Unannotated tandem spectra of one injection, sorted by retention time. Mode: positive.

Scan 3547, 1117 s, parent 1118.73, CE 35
MZ <- c(1098.97, 910.04, 934.26, 905.12, 467.11)
rel <- c(999, 375, 180, 40, 35)

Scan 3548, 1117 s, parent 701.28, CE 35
MZ <- c(342.12, 235.03, 625.96, 603.42, 490.78, 236.00, 618.32, 665.31, 549.50, 554.93, 676.94, 637.35, 360.05, 341.08, 530.40, 590.90, 521.77, 272.28)
rel <- c(999, 792, 660, 657, 653, 616, 551, 501, 479, 459, 432, 345, 341, 329, 308, 307, 301, 290)

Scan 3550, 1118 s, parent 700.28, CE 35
MZ <- c(341.14, 235.00, 520.49, 291.19, 540.12, 519.38, 359.18, 258.68, 537.91, 683.30, 548.74, 654.64, 323.35, 205.09, 231.41, 357.16, 255.30, 455.68)
rel <- c(999, 813, 180, 127, 96, 77, 74, 73, 71, 70, 63, 62, 62, 55, 50, 49, 46, 44)

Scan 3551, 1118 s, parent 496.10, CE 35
MZ <- c(479.09, 478.37, 399.10, 450.00, 310.25, 452.22, 451.41, 434.04, 375.06, 468.20, 315.90, 472.30, 271.27, 400.14, 475.93, 313.12, 351.24, 391.89)
rel <- c(999, 897, 614, 369, 203, 200, 184, 172, 160, 148, 139, 131, 119, 103, 102, 79, 64, 54)

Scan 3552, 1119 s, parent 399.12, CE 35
MZ <- c(237.05, 160.16, 279.13, 382.15, 345.18)
rel <- c(999, 278, 36, 20, 12)

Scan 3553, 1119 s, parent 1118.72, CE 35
MZ <- c(1017.30, 1101.76, 908.62)
rel <- c(999, 456, 375)

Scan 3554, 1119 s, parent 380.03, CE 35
MZ <- c(311.91)
rel <- c(999)

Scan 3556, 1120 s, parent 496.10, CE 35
MZ <- c(479.16, 478.08, 399.05, 398.36, 251.16, 283.42, 309.34, 230.05, 375.26, 145.06, 460.11, 219.57, 475.13, 411.03, 367.12, 177.23, 405.96, 310.38)
rel <- c(999, 297, 296, 126, 102, 71, 70, 68, 68, 66, 66, 63, 61, 59, 54, 42, 42, 42)

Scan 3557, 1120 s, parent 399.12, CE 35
MZ <- c(237.12, 160.16, 279.12, 382.16, 381.09)
rel <- c(999, 280, 33, 18, 12)

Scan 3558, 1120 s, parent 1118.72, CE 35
MZ <- c(1099.00, 813.14, 976.16, 926.77, 938.10, 1100.45)
rel <- c(999, 512, 467, 279, 103, 93)

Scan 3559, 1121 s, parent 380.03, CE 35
MZ <- c(311.99)
rel <- c(999)

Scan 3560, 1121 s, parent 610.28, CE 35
MZ <- c(448.19, 397.20, 398.23, 449.23, 577.28, 195.08, 365.20, 436.18, 368.16, 578.25, 236.19, 366.21, 434.24, 369.28, 592.17, 437.22, 224.07, 174.25)
rel <- c(999, 953, 323, 288, 221, 155, 128, 128, 123, 100, 70, 42, 33, 33, 33, 33, 30, 22)

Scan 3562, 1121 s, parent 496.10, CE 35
MZ <- c(479.15, 399.02, 478.20, 375.23, 467.88, 339.03, 461.67, 230.30, 398.00, 257.51, 160.14, 290.30, 268.16, 349.17, 310.33, 284.16, 213.21, 239.45)
rel <- c(999, 821, 516, 335, 100, 81, 76, 67, 60, 50, 48, 40, 40, 40, 36, 33, 29, 29)

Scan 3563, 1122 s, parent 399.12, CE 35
MZ <- c(237.02, 160.10, 279.15, 382.08, 381.09)
rel <- c(999, 282, 27, 21, 13)

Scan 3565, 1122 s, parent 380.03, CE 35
MZ <- c(311.97)
rel <- c(999)

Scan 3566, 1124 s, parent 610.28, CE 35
MZ <- c(397.25, 448.20, 449.23, 398.25, 577.23, 195.16, 365.25, 436.13, 578.28, 368.26, 236.24, 366.32, 437.22, 369.30, 592.33, 174.29, 591.26, 348.29)
rel <- c(999, 981, 301, 284, 193, 140, 128, 126, 112, 98, 77, 52, 36, 32, 32, 29, 28, 28)

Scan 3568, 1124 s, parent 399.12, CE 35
MZ <- c(237.09, 160.17, 279.14, 382.10, 345.06)
rel <- c(999, 267, 26, 19, 11)

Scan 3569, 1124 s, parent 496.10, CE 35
MZ <- c(399.04, 478.30, 477.38, 479.10, 267.11, 393.84, 375.12, 487.48, 434.23, 476.40, 330.28, 464.60, 227.05, 214.26, 362.13, 237.31, 452.03, 406.85)
rel <- c(999, 857, 782, 666, 397, 268, 263, 188, 160, 126, 123, 115, 97, 96, 94, 92, 87, 85)

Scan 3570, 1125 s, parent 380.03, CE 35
MZ <- c(311.94)
rel <- c(999)

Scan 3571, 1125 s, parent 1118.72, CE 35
MZ <- c(1086.62, 667.03, 500.33, 501.70)
rel <- c(999, 804, 504, 240)

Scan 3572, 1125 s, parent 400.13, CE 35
MZ <- c(238.16, 237.07, 161.18, 160.15, 270.97, 280.16, 279.06, 382.23, 220.02, 387.83, 364.02, 323.22, 316.08, 218.85, 205.10, 203.16, 314.61, 248.12)
rel <- c(999, 559, 191, 155, 98, 84, 71, 60, 51, 50, 33, 32, 30, 28, 25, 25, 22, 20)

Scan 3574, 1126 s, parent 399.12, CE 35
MZ <- c(237.02, 160.10, 279.12, 382.12)
rel <- c(999, 266, 22, 21)

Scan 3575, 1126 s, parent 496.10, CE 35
MZ <- c(479.05, 478.16, 398.86, 331.38, 414.97, 375.10, 330.40, 268.18, 297.03, 324.27, 334.20, 344.92, 260.03, 487.30, 386.51, 235.05, 267.16, 480.06)
rel <- c(999, 867, 658, 251, 207, 193, 139, 132, 106, 96, 75, 73, 70, 70, 65, 62, 54, 49)

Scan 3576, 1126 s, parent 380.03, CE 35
MZ <- c(311.91)
rel <- c(999)

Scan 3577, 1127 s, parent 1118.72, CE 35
MZ <- c(640.32, 470.24, 981.72)
rel <- c(999, 348, 109)

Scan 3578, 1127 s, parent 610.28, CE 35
MZ <- c(448.18, 397.24, 398.23, 449.22, 577.25, 195.14, 436.17, 578.25, 365.21, 368.17, 236.17, 366.24, 592.20, 437.25, 369.17, 224.12, 434.20, 591.26)
rel <- c(999, 953, 321, 288, 227, 137, 132, 119, 95, 94, 70, 46, 43, 43, 34, 26, 25, 25)

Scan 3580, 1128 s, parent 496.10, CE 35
MZ <- c(478.29, 479.21, 399.08, 432.18, 436.12, 451.10, 334.15, 217.61, 267.36, 461.03, 277.37, 293.24, 268.03, 375.28, 288.84, 183.20, 246.19, 471.60)
rel <- c(999, 464, 250, 98, 72, 69, 58, 54, 52, 45, 45, 39, 31, 31, 26, 26, 25, 24)

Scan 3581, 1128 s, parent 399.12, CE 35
MZ <- c(237.01, 160.19, 279.13, 382.06, 381.17)
rel <- c(999, 267, 33, 20, 14)

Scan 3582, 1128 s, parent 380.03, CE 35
MZ <- c(311.97)
rel <- c(999)

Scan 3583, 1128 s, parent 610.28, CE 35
MZ <- c(397.24, 448.24, 449.23, 398.22, 577.29, 195.13, 368.22, 436.24, 365.25, 578.29, 236.19, 366.27, 592.34, 437.30, 434.19, 369.30, 591.36, 174.19)
rel <- c(999, 947, 297, 293, 239, 144, 119, 116, 111, 108, 84, 51, 43, 38, 30, 29, 28, 27)

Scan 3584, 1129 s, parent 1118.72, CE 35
MZ <- c(794.27, 1056.66, 639.89, 626.96)
rel <- c(999, 451, 252, 108)

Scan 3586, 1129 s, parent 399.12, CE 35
MZ <- c(237.04, 160.18, 279.05, 132.25, 382.16, 381.18, 202.16)
rel <- c(999, 288, 59, 13, 13, 12, 11)

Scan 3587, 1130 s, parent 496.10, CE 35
MZ <- c(478.24, 479.24, 398.94, 488.05, 375.05, 437.15, 486.92, 450.11, 343.56, 458.08, 292.25, 227.31, 469.40, 231.30, 281.01, 306.72, 452.88, 278.09)
rel <- c(999, 997, 512, 368, 207, 186, 159, 123, 112, 101, 82, 71, 70, 69, 65, 64, 63, 62)

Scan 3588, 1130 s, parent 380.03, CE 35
MZ <- c(311.96)
rel <- c(999)

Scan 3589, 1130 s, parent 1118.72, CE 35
MZ <- c(956.30, 571.08, 914.55, 1046.74)
rel <- c(999, 839, 594, 322)

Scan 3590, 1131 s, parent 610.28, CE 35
MZ <- c(397.21, 448.22, 398.23, 449.21, 577.28, 436.20, 195.13, 365.24, 368.16, 578.37, 236.16, 366.20, 592.29, 224.09, 437.25, 591.32, 434.23, 369.09)
rel <- c(999, 948, 267, 252, 229, 154, 149, 122, 104, 98, 84, 41, 37, 29, 27, 26, 25, 24)

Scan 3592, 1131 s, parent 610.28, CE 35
MZ <- c(397.26, 448.21, 398.25, 577.30, 449.24, 436.17, 195.14, 365.23, 368.19, 236.19, 578.36, 366.18, 437.26, 592.20, 434.27, 336.32, 591.30, 413.33)
rel <- c(999, 967, 254, 245, 226, 146, 145, 123, 109, 87, 84, 47, 34, 33, 30, 23, 22, 22)

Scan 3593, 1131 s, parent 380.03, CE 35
MZ <- c(311.89)
rel <- c(999)

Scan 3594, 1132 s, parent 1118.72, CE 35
MZ <- c(640.22, 1100.28, 908.54, 514.18)
rel <- c(999, 305, 208, 140)

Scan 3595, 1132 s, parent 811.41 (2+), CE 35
MZ <- c(736.68, 680.14, 737.52, 788.13, 666.18, 1165.62, 1164.52, 722.71, 681.09, 1222.57, 793.27, 794.06, 801.94, 1066.51, 1221.59, 788.95, 1065.45, 308.15)
rel <- c(999, 515, 200, 172, 140, 137, 116, 111, 79, 64, 60, 57, 53, 49, 49, 41, 39, 36)

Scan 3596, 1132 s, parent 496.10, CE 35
MZ <- c(479.13, 478.35, 415.34, 467.79, 375.10, 177.13, 456.35, 459.25, 396.20, 175.21, 436.23, 442.50, 255.96, 452.33, 281.34, 475.10, 334.36, 301.17)
rel <- c(999, 436, 233, 193, 173, 162, 155, 97, 87, 85, 84, 81, 74, 73, 67, 63, 56, 55)

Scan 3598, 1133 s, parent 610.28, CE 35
MZ <- c(448.22, 397.23, 449.28, 398.28, 577.28, 195.10, 578.30, 365.23, 436.26, 368.16, 236.24, 366.23, 437.26, 592.35, 591.48, 174.23, 434.33, 435.50)
rel <- c(999, 949, 380, 371, 230, 151, 137, 124, 111, 111, 61, 52, 40, 40, 34, 33, 31, 29)

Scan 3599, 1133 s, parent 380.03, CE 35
MZ <- c(311.90)
rel <- c(999)

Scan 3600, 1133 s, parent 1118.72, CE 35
MZ <- c(575.27, 630.13, 571.55, 1066.34, 848.09, 1068.57)
rel <- c(999, 873, 677, 606, 512, 371)

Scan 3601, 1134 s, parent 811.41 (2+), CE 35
MZ <- c(736.63, 680.48, 737.56, 679.81, 788.20, 1165.53, 666.13, 1164.50, 722.66, 793.16, 1066.47, 1065.40, 1222.63, 1221.62, 1166.52, 788.89, 801.74, 793.85)
rel <- c(999, 398, 256, 219, 174, 148, 138, 129, 103, 68, 67, 60, 54, 52, 49, 48, 44, 43)

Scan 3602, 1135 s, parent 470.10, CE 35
MZ <- c(324.13, 162.04, 323.52, 451.99, 247.09, 308.06, 394.07, 341.12, 264.94, 423.81, 291.05, 177.10, 377.25, 340.36)
rel <- c(999, 363, 318, 99, 65, 48, 26, 18, 17, 16, 15, 14, 12, 11)

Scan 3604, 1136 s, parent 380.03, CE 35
MZ <- c(311.99)
rel <- c(999)

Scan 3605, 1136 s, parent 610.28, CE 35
MZ <- c(397.22, 448.20, 398.26, 577.28, 449.21, 195.08, 436.16, 368.17, 578.31, 365.23, 236.15, 366.20, 592.21, 437.35, 434.26, 369.25, 174.23, 348.14)
rel <- c(999, 993, 274, 256, 254, 158, 121, 115, 111, 107, 66, 48, 43, 34, 30, 29, 26, 24)

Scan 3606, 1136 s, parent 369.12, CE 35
MZ <- c(207.16, 177.11, 351.04, 175.19, 145.18, 225.13, 291.22, 333.16, 327.32)
rel <- c(999, 626, 237, 58, 45, 23, 18, 14, 11)

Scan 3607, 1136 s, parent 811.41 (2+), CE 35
MZ <- c(736.83, 680.21, 788.25, 1165.59, 722.74, 680.99, 1164.54, 666.12, 728.06, 666.99, 1065.48, 793.86, 793.24, 723.48, 1221.68, 1066.44, 789.14, 737.87)
rel <- c(999, 392, 154, 128, 112, 92, 90, 85, 54, 54, 51, 50, 47, 43, 43, 39, 35, 35)

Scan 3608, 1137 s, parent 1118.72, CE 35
MZ <- c(1068.52, 880.54, 1101.16, 857.04, 1069.69, 500.32, 972.33, 1020.19)
rel <- c(999, 949, 811, 745, 730, 725, 235, 170)

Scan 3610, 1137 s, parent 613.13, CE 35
MZ <- c(410.01, 451.23, 400.30, 450.17, 398.35, 399.38, 448.20, 580.35, 569.20)
rel <- c(999, 37, 28, 26, 21, 19, 16, 13, 12)

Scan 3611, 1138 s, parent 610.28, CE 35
MZ <- c(448.18, 397.26, 398.29, 449.25, 577.28, 195.11, 365.19, 436.13, 368.21, 578.27, 236.17, 366.26, 437.27, 592.28, 369.27, 591.35, 224.15, 336.37)
rel <- c(999, 944, 269, 253, 248, 140, 132, 129, 106, 94, 69, 44, 40, 39, 30, 27, 26, 25)

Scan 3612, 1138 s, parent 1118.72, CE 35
MZ <- c(956.82, 745.68, 1075.00, 908.29, 1074.10, 1100.54)
rel <- c(999, 919, 548, 529, 368, 322)

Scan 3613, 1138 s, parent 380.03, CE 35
MZ <- c(311.93)
rel <- c(999)

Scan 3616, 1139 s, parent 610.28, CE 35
MZ <- c(448.24, 397.23, 449.19, 398.24, 577.27, 436.09, 578.31, 195.11, 368.13, 365.22, 236.17, 366.27, 437.20, 592.31, 224.15, 369.24, 591.52, 434.24)
rel <- c(999, 947, 371, 341, 205, 138, 137, 137, 119, 113, 75, 60, 50, 50, 38, 35, 29, 27)

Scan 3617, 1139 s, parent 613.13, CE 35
MZ <- c(410.09, 451.37, 450.30, 400.34, 398.32, 569.19, 448.34, 399.27, 580.31, 247.22, 449.37, 595.23)
rel <- c(999, 41, 37, 28, 22, 21, 19, 17, 14, 13, 13, 12)

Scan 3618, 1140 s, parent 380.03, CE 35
MZ <- c(311.93)
rel <- c(999)

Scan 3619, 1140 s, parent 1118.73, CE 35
MZ <- c(1072.80, 851.28, 887.16)
rel <- c(999, 582, 214)

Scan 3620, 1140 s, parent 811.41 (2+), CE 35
MZ <- c(736.43, 737.04, 679.87, 680.55, 1164.51, 788.54, 722.66, 666.11, 1165.52, 1221.60, 787.81, 793.13, 1065.57, 801.96, 727.99, 1066.53, 1222.56, 794.00)
rel <- c(999, 923, 544, 425, 267, 233, 210, 204, 169, 137, 129, 122, 107, 105, 103, 76, 75, 72)

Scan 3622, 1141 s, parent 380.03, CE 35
MZ <- c(311.95)
rel <- c(999)

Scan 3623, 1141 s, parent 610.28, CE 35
MZ <- c(397.27, 448.23, 449.28, 398.28, 577.24, 195.14, 365.25, 436.21, 368.14, 578.34, 236.14, 366.20, 592.35, 369.26, 174.25, 434.25, 591.46, 224.11)
rel <- c(999, 940, 260, 223, 209, 137, 137, 124, 99, 89, 63, 43, 32, 29, 29, 27, 23, 23)

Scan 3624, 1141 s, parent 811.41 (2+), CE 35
MZ <- c(736.64, 680.49, 679.83, 1164.51, 737.50, 788.15, 666.10, 722.69, 1165.50, 1065.44, 793.16, 1221.60, 789.03, 793.91, 801.72, 1222.61, 1066.47, 727.81)
rel <- c(999, 380, 256, 150, 148, 136, 130, 124, 122, 74, 65, 58, 52, 52, 49, 49, 47, 44)

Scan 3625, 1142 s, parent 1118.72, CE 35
MZ <- c(1060.31, 870.35, 636.01)
rel <- c(999, 467, 185)

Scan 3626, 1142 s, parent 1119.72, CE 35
MZ <- c(1056.97, 1083.41, 765.94, 621.47, 722.73)
rel <- c(999, 451, 254, 195, 81)

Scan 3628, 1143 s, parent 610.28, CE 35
MZ <- c(448.18, 397.26, 398.26, 577.30, 449.32, 195.08, 436.15, 368.16, 365.24, 578.28, 236.20, 366.26, 592.31, 434.12, 369.32, 437.23, 174.18, 591.41)
rel <- c(999, 961, 240, 229, 225, 147, 119, 119, 109, 85, 63, 50, 30, 29, 27, 27, 27, 24)

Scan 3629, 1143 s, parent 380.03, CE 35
MZ <- c(311.94)
rel <- c(999)

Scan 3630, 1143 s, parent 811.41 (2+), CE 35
MZ <- c(736.68, 680.48, 737.47, 788.19, 679.87, 1165.51, 722.73, 666.19, 1164.55, 793.50, 788.99, 1222.59, 1066.44, 1166.54, 1221.67, 1065.45, 801.76, 727.71)
rel <- c(999, 392, 228, 192, 189, 153, 140, 132, 128, 104, 78, 62, 62, 54, 54, 45, 41, 31)

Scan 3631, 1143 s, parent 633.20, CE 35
MZ <- c(470.97, 309.17, 291.04, 308.37, 453.06, 503.52, 273.09, 504.26, 325.15, 260.99)
rel <- c(999, 398, 205, 90, 56, 19, 16, 15, 11, 11)

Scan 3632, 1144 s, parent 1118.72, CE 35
MZ <- c(695.06, 1090.54, 341.47, 664.35, 509.40, 441.43, 888.50, 985.67, 721.12, 1099.67)
rel <- c(999, 973, 971, 772, 763, 749, 722, 722, 528, 175)

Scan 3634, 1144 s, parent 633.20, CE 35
MZ <- c(471.14, 309.03, 291.02, 470.52, 453.08, 308.29, 325.10, 615.17)
rel <- c(999, 497, 183, 154, 126, 56, 12, 10)

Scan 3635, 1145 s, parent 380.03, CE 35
MZ <- c(311.93)
rel <- c(999)

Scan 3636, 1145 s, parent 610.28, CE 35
MZ <- c(448.21, 397.20, 398.24, 449.27, 577.30, 436.11, 195.11, 365.21, 578.43, 368.24, 236.29, 366.19, 592.18, 437.15, 369.23, 591.20, 174.19, 348.15)
rel <- c(999, 919, 322, 312, 219, 158, 148, 108, 106, 94, 69, 44, 40, 31, 30, 26, 25, 22)

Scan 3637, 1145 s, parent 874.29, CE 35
MZ <- c(743.79, 801.07, 800.39, 835.98, 632.91, 739.03, 829.52, 750.04, 852.11, 674.78, 748.67, 308.45, 579.11, 517.09, 734.43, 567.47, 736.15, 730.01)
rel <- c(999, 946, 869, 614, 594, 419, 412, 371, 363, 335, 325, 256, 244, 240, 228, 227, 204, 202)

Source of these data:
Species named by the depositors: Brassica oleracea var. capitata
Instrument: LTQ-FT (Thermo Fisher Scientific)
Sample: cultivar: YR Seisyun; treatment: 0t compost; organism: Brassica oleracea var. capitata; tissue: leaf
Data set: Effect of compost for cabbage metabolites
